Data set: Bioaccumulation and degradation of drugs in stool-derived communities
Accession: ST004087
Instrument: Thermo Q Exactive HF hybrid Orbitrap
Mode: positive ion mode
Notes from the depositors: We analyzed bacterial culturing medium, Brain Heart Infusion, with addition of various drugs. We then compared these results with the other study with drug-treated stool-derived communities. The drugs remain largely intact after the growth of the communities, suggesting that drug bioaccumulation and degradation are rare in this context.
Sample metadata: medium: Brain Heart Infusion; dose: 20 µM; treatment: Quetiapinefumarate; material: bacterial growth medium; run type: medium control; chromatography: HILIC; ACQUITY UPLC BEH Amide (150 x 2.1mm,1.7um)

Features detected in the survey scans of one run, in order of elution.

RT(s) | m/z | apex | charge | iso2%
161 | 524.2467 | 4.3e5 | - | -
161 | 509.2448 | 4.1e5 | - | -
161 | 381.2135 | 3.9e5 | - | -
161 | 61.5365 | 3.7e5 | - | -
162 | 437.2032 | 4.7e6 | 1 | -
162 | 290.1711 | 4.0e6 | 1 | -
162 | 528.2304 | 2.9e6 | 1 | -
162 | 375.1874 | 2.0e6 | - | -
162 | 280.2020 | 1.8e6 | - | -
162 | 271.1290 | 1.7e6 | - | -
162 | 374.2034 | 1.6e6 | - | -
162 | 363.1512 | 9.5e5 | - | -
162 | 67.2895 | 8.5e5 | - | -
162 | 425.2509 | 6.8e5 | - | -
162 | 462.2565 | 6.7e5 | - | -
162 | 199.1078 | 6.2e5 | - | -
162 | 459.2453 | 6.2e5 | - | -
162 | 67.2906 | 5.9e5 | - | -
162 | 492.2666 | 5.9e5 | - | -
162 | 508.2392 | 5.2e5 | - | -
162 | 857.4255 | 4.4e5 | - | -
162 | 367.1980 | 4.4e5 | - | -
162 | 563.3039 | 4.3e5 | - | -
162 | 372.1880 | 4.0e5 | - | -
162 | 369.1761 | 3.6e5 | - | -
162 | 130.0631 | 3.5e5 | - | -
162 | 83.0608 | 2.8e6 | - | -
162 | 391.2190 | 1.0e6 | - | -
162 | 418.2294 | 9.6e5 | - | -
162 | 244.1657 | 8.8e5 | - | -
162 | 415.2190 | 8.2e5 | - | -
162 | 158.1177 | 8.0e5 | - | -
162 | 328.1982 | 7.8e5 | - | -
162 | 377.2033 | 7.2e5 | - | -
162 | 671.3507 | 7.2e5 | 1 | -
162 | 385.2084 | 7.1e5 | - | -
162 | 344.1348 | 7.0e5 | - | -
162 | 460.2400 | 6.8e5 | - | -
162 | 338.1465 | 6.2e5 | - | -
162 | 206.1024 | 6.2e5 | - | -
162 | 360.1875 | 5.4e5 | - | -
162 | 448.2404 | 4.6e5 | - | -
162 | 504.2660 | 3.8e5 | - | -
162 | 577.8353 | 3.8e5 | - | -
162 | 459.1860 | 3.8e5 | - | -
162 | 337.1499 | 3.6e5 | - | -
162 | 519.2548 | 3.6e5 | - | -
162 | 315.1662 | 4.0e6 | 1 | -
162 | 755.3936 | 3.4e6 | 1 | 10
162 | 348.1767 | 3.1e6 | 1 | -
162 | 214.1187 | 2.2e6 | - | -
162 | 84.0448 | 1.9e6 | - | -
162 | 311.1239 | 1.6e6 | - | -
162 | 278.1169 | 1.5e6 | - | -
162 | 373.2560 | 1.3e6 | - | -
162 | 121.0627 | 1.1e6 | - | -
162 | 635.2844 | 1.1e6 | - | -
162 | 646.3411 | 9.8e5 | 1 | -
162 | 112.0508 | 9.4e5 | - | -
162 | 419.2135 | 7.4e5 | - | -
162 | 892.4462 | 6.9e5 | 2 | -
162 | 530.2950 | 6.9e5 | - | -
162 | 404.2140 | 6.8e5 | - | -
162 | 251.1140 | 6.5e5 | - | -
162 | 432.2457 | 6.1e5 | - | -
162 | 425.1067 | 5.7e5 | - | -
162 | 451.2647 | 4.9e5 | - | -
162 | 478.2504 | 4.6e5 | - | -
162 | 302.5224 | 4.2e5 | - | -
162 | 336.1795 | 4.2e5 | - | -
162 | 210.0432 | 4.0e5 | - | -
162 | 399.2237 | 3.8e5 | - | -
162 | 330.1661 | 3.7e5 | - | -
163 | 304.1504 | 3.5e6 | 1 | -
163 | 466.2275 | 3.5e6 | 1 | -
163 | 184.0718 | 2.5e6 | - | -
163 | 343.1978 | 2.3e6 | - | -
163 | 456.3183 | 2.2e6 | 1 | -
163 | 368.2304 | 1.3e6 | - | -
163 | 288.1555 | 1.0e6 | - | -
163 | 879.4578 | 9.7e5 | 1 | -
163 | 506.2345 | 9.0e5 | - | -
163 | 296.1243 | 8.8e5 | - | -
163 | 513.3401 | 8.7e5 | - | -
163 | 665.3141 | 8.0e5 | - | -
163 | 529.2982 | 7.0e5 | - | -
163 | 421.2554 | 7.0e5 | - | -
163 | 419.2438 | 6.8e5 | - | -
163 | 260.1242 | 5.8e5 | - | -
163 | 775.3974 | 5.3e5 | - | -
163 | 606.2980 | 5.3e5 | - | -
163 | 143.0817 | 4.9e5 | - | -
163 | 393.1778 | 4.7e5 | - | -
163 | 461.2242 | 4.6e5 | - | -
163 | 259.1408 | 4.3e5 | - | -
163 | 384.1756 | 3.6e5 | - | -
163 | 513.3032 | 3.5e5 | - | -
163 | 244.0938 | 4.5e6 | - | -
163 | 95.0607 | 1.5e6 | - | -
163 | 381.1872 | 1.4e6 | 1 | -
163 | 359.1926 | 1.2e6 | - | -
163 | 337.1607 | 1.1e6 | - | -
163 | 413.2030 | 7.3e5 | - | -
163 | 290.1347 | 6.2e5 | - | -
163 | 272.1243 | 5.8e5 | - | -
163 | 608.2966 | 4.2e5 | - | -
163 | 488.3202 | 4.0e5 | - | -
163 | 263.1505 | 4.0e5 | - | -
163 | 89.0601 | 3.5e5 | - | -
164 | 571.3087 | 2.2e6 | 1 | -
164 | 662.3257 | 1.8e6 | 1 | -
164 | 134.0813 | 1.6e6 | - | -
164 | 422.2134 | 1.5e6 | - | -
164 | 152.0568 | 6.4e5 | - | -
164 | 835.4182 | 6.4e5 | - | -
164 | 409.2186 | 5.5e5 | - | -
164 | 274.1516 | 5.3e5 | - | -
164 | 609.2283 | 5.0e5 | - | -
164 | 239.1139 | 4.4e5 | - | -
164 | 430.2298 | 4.2e6 | 1 | -
164 | 390.1871 | 3.7e6 | 1 | -
164 | 320.1818 | 2.6e6 | - | -
164 | 528.2662 | 2.4e6 | 1 | -
164 | 244.6471 | 2.3e6 | 2 | -
164 | 488.2878 | 2.1e6 | 1 | -
164 | 450.2561 | 1.8e6 | - | -
164 | 162.0761 | 1.3e6 | - | -
164 | 868.4051 | 1.2e6 | 1 | -
164 | 284.1969 | 9.5e5 | - | -
164 | 282.1813 | 7.1e5 | - | -
164 | 223.1555 | 6.0e5 | - | -
164 | 269.1244 | 5.7e5 | - | -
164 | 472.2043 | 5.5e5 | - | -
164 | 438.2347 | 4.3e5 | - | -
164 | 225.1235 | 3.7e5 | - | -
164 | 357.1769 | 4.1e6 | - | -
164 | 376.1716 | 3.2e6 | - | -
164 | 91.5521 | 3.0e6 | - | -
164 | 431.2136 | 2.0e6 | - | -
164 | 478.2303 | 2.0e6 | - | -
164 | 91.5540 | 2.0e6 | - | -
164 | 120.0810 | 2.0e6 | - | -
164 | 110.0715 | 1.9e6 | - | -
164 | 416.2867 | 1.9e6 | - | -
164 | 212.1758 | 1.9e6 | - | -
164 | 251.1504 | 1.9e6 | - | -
164 | 362.1923 | 1.8e6 | - | -
164 | 333.1768 | 1.6e6 | - | -
164 | 559.3275 | 1.4e6 | 1 | -
164 | 129.1024 | 1.4e6 | - | -
164 | 275.1351 | 1.2e6 | - | -
164 | 516.2670 | 1.2e6 | 1 | -
164 | 458.2248 | 1.2e6 | - | -
164 | 393.2501 | 1.1e6 | - | -
164 | 64.7019 | 1.1e6 | - | -
164 | 386.2035 | 1.0e6 | - | -
164 | 471.2564 | 9.0e5 | - | -
164 | 284.1219 | 8.6e5 | - | -
164 | 472.2396 | 8.1e5 | - | -
164 | 430.3024 | 7.4e5 | - | -
164 | 338.1351 | 7.2e5 | - | -
164 | 406.1821 | 6.1e5 | - | -
164 | 387.1511 | 5.6e5 | - | -
164 | 64.7030 | 5.4e5 | - | -
164 | 567.2749 | 5.3e5 | - | -
164 | 224.1129 | 5.2e5 | - | -
164 | 91.8030 | 4.9e5 | - | -
164 | 458.3089 | 4.7e5 | - | -
164 | 234.1239 | 4.4e5 | - | -
164 | 407.2141 | 4.0e5 | - | -
164 | 352.1982 | 3.5e5 | - | -
164 | 280.1675 | 3.5e5 | - | -
164 | 382.1609 | 3.5e5 | - | -
165 | 359.2654 | 4.6e6 | 1 | -
165 | 310.1399 | 3.2e6 | - | -
165 | 157.0972 | 2.2e6 | - | -
165 | 595.3205 | 2.0e6 | - | -
165 | 231.1107 | 1.9e6 | - | -
165 | 543.2776 | 1.8e6 | 1 | -
165 | 263.1141 | 1.5e6 | - | -
165 | 316.1505 | 1.5e6 | - | -
165 | 375.2392 | 1.2e6 | - | -
165 | 218.1137 | 1.1e6 | - | -
165 | 328.1977 | 1.1e6 | - | -
165 | 562.2725 | 9.8e5 | - | -
165 | 474.3287 | 9.0e5 | - | -
165 | 515.2826 | 8.6e5 | - | -
165 | 279.1454 | 8.2e5 | - | -
165 | 377.2217 | 8.0e5 | - | -
165 | 322.1434 | 7.0e5 | - | -
165 | 354.0789 | 6.5e5 | - | -
165 | 295.2495 | 6.4e5 | - | -
165 | 674.3002 | 6.1e5 | - | -
165 | 227.1392 | 6.0e5 | - | -
165 | 235.1190 | 5.6e5 | - | -
165 | 496.7623 | 5.6e5 | - | -
165 | 388.1954 | 5.2e5 | - | -
165 | 393.2247 | 4.8e5 | - | -
165 | 557.2930 | 4.5e5 | - | -
165 | 288.1668 | 4.5e5 | - | -
